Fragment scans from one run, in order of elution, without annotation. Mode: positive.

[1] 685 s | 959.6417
{"peaks": [[959.637,100],[533.325,6],[823.537,5],[707.450,4],[901.729,4],[795.644,4]]}

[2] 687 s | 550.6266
{"peaks": [[550.630,100],[298.343,4]]}

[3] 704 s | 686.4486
{"peaks": [[686.444,100],[671.122,3]]}

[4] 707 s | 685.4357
{"peaks": [[685.436,100],[685.266,1]]}

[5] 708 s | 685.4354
{"peaks": [[685.436,100],[683.439,1]]}

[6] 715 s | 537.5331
{"peaks": [[282.279,100],[283.282,24],[299.308,20],[281.297,17],[300.308,5]]}

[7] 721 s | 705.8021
{"peaks": [[705.802,100],[551.331,18],[607.391,15],[663.458,14],[452.290,10],[608.396,9],[552.335,7],[690.467,7],[690.129,6],[690.805,6]]}

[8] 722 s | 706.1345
{"peaks": [[706.134,100],[607.389,20],[663.447,17],[690.122,13],[495.264,11],[551.323,11],[452.292,10],[510.325,10],[690.803,9],[690.467,7]]}

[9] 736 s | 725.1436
{"peaks": [[725.143,100],[148.996,41],[478.537,40],[685.433,39],[479.540,18],[686.442,15],[709.810,15],[723.495,8],[687.437,8],[161.136,7]]}

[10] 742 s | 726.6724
{"peaks": [[725.146,100],[724.811,62],[685.434,40],[726.674,34],[148.996,24],[478.531,23],[599.499,12],[479.536,12],[686.434,10],[577.517,10]]}

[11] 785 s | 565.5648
{"peaks": [[282.280,100],[310.310,96],[311.314,37],[327.335,32],[299.309,25],[283.283,19],[309.324,19],[281.295,15],[565.567,14],[563.376,8]]}

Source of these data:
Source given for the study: food metagenome
Acquired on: maXis
Material: Turkey_NFS
Extract: ethanol-water (19:1)
Setting: solid material, frozen
Method: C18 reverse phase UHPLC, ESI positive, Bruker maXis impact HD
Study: GFOP - Food - Beverage - Data set 1
